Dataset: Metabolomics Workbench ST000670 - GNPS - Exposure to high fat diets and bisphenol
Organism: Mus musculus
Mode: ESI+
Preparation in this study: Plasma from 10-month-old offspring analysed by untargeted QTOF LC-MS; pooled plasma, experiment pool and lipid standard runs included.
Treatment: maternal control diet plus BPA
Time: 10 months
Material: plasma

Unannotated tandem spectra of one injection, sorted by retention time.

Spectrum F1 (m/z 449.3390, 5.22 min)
59.0629; 999 / 279.1158; 70 / 305.0390; 104 / 383.3336; 229 / 393.2890; 71 / 393.3315; 206 / 417.1580; 384 / 417.2273; 85 / 417.2448; 103 / 449.3393; 528

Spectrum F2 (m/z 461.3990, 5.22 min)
156.1388; 22 / 174.1492; 117 / 325.3084; 144 / 417.1576; 36 / 429.3719; 26 / 449.3362; 36 / 458.4203; 999 / 461.3971; 37

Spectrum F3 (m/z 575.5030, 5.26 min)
149.0232; 272 / 167.0343; 111 / 279.1592; 79 / 391.2838; 623 / 436.3412; 758 / 575.5042; 999

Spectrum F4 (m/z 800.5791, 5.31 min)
184.0731; 457 / 540.4745; 251 / 544.4680; 53 / 664.4667; 359 / 675.5425; 28 / 723.5390; 999 / 727.5365; 253 / 758.5670; 807 / 782.5776; 70 / 800.5765; 749

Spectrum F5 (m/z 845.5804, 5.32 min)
219.1739; 55 / 564.3412; 60 / 586.3220; 20 / 632.3249; 20 / 688.3976; 13 / 782.5122; 18 / 817.5455; 31 / 822.5052; 449 / 838.4800; 270 / 845.5804; 999

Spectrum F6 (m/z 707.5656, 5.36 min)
184.0741; 15 / 339.2906; 47 / 494.4887; 20 / 524.5029; 137 / 585.1835; 14 / 621.3419; 13 / 625.3219; 14 / 625.5201; 555 / 648.4929; 246 / 707.5673; 999

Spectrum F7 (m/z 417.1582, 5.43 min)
189.0135; 28 / 301.1428; 95 / 331.3427; 25 / 335.1740; 28 / 340.3562; 100 / 349.3455; 60 / 366.3758; 338 / 366.4029; 31 / 413.2664; 999 / 417.1603; 181

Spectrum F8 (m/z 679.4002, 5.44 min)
59.0618; 37 / 119.0858; 35 / 340.3595; 45 / 385.2973; 28 / 519.3622; 31 / 621.3441; 159 / 653.4396; 999 / 666.3791; 21 / 670.4655; 271 / 679.3977; 281

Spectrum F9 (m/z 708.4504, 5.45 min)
88.1130; 28 / 184.0733; 511 / 698.4976; 51 / 701.5596; 999 / 708.4467; 111

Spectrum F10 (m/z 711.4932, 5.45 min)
59.0622; 89 / 184.0736; 29 / 528.4800; 13 / 621.3567; 11 / 652.4691; 22 / 683.5438; 15 / 701.5546; 398 / 708.4395; 110 / 708.5718; 27 / 711.4943; 999

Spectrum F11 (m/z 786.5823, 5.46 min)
184.0733; 325 / 313.2739; 43 / 337.2734; 24 / 575.5018; 67 / 701.5469; 48 / 701.5717; 20 / 711.4955; 312 / 754.5382; 999 / 786.5907; 338

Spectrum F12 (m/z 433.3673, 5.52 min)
127.0755; 70 / 164.1160; 44 / 165.0904; 69 / 166.0932; 105 / 167.0714; 49 / 167.0964; 44 / 307.3000; 78 / 403.3423; 48 / 431.3790; 999 / 433.3640; 334

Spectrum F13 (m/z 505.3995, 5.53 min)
59.0620; 512 / 165.0916; 110 / 429.3719; 897 / 431.3561; 122 / 431.3732; 196 / 433.3659; 281 / 447.3436; 396 / 475.2972; 180 / 492.4025; 488 / 492.4399; 999

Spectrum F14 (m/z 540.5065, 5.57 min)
59.0625; 154 / 264.2697; 333 / 429.3770; 257 / 447.3504; 150 / 447.3777; 100 / 464.4481; 425 / 482.2982; 104 / 482.3447; 104 / 504.4416; 999 / 540.5082; 178

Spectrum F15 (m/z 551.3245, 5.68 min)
327.0776; 146 / 327.1019; 46 / 383.1422; 241 / 439.2027; 763 / 439.2338; 40 / 495.2660; 639 / 551.3306; 999

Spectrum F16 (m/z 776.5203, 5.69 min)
184.0728; 51 / 547.4739; 48 / 569.4529; 128 / 573.5320; 27 / 593.4520; 57 / 693.4476; 147 / 717.4523; 57 / 719.5721; 204 / 752.5209; 999 / 776.5184; 441

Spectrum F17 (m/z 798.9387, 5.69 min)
184.0737; 410 / 219.1741; 765 / 391.2868; 199 / 593.4515; 138 / 717.4446; 232 / 719.5652; 191 / 752.5257; 949 / 776.5210; 989 / 776.5789; 129 / 784.5746; 999

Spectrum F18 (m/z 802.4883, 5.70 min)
203.1430; 30 / 219.1746; 999 / 220.1778; 576 / 729.4689; 52 / 785.5308; 351 / 799.9858; 24

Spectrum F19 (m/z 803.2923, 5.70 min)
219.1747; 999 / 220.1781; 653 / 221.1804; 118 / 730.4672; 25 / 785.5292; 22 / 786.5335; 205

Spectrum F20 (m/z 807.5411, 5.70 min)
184.0729; 104 / 219.1748; 999 / 220.1781; 757 / 221.1809; 182 / 370.1743; 59 / 589.3453; 81 / 620.4763; 83 / 744.4650; 59 / 786.5338; 133 / 803.5554; 987

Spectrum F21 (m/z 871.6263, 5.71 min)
88.1125; 32 / 184.0735; 156 / 577.5187; 29 / 854.5698; 999 / 871.6138; 330

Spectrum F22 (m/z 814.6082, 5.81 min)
184.0735; 191 / 745.5834; 23 / 756.5544; 999 / 814.6011; 450

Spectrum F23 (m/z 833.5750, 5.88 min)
184.0732; 422 / 185.0762; 36 / 186.0775; 24 / 830.5674; 930 / 833.5779; 999

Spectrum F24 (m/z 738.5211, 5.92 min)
124.9996; 44 / 184.0729; 999 / 311.2581; 37 / 597.4858; 324 / 685.5626; 23 / 703.5701; 173 / 738.5303; 708

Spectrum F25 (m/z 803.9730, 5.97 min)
184.0735; 819 / 542.4922; 245 / 599.5054; 170 / 621.4863; 915 / 666.4831; 366 / 725.5578; 952 / 745.4789; 999 / 782.5701; 519 / 783.5737; 663 / 784.5801; 273

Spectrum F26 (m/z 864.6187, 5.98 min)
184.0731; 135 / 621.4828; 32 / 745.4785; 39 / 783.5712; 20 / 804.5507; 250 / 806.5693; 999 / 807.5728; 24 / 864.6221; 206

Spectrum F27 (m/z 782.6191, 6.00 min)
86.0981; 24 / 125.0002; 59 / 184.0734; 999 / 184.8515; 24 / 184.9605; 51 / 185.0670; 31 / 502.3292; 29 / 520.3393; 46 / 768.5522; 23 / 780.0637; 146

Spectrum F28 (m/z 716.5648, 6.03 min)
184.0729; 378 / 264.2681; 44 / 518.4938; 44 / 536.5011; 53 / 698.5554; 127 / 706.5366; 999 / 716.5609; 188

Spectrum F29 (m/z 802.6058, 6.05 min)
184.0727; 780 / 219.1736; 265 / 220.1776; 130 / 502.3269; 142 / 503.3321; 76 / 619.4669; 194 / 743.4600; 167 / 744.5529; 688 / 776.5760; 999 / 785.5297; 50

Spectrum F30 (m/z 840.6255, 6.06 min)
184.0730; 141 / 782.5687; 999 / 802.5480; 52 / 802.5915; 32 / 840.6153; 304
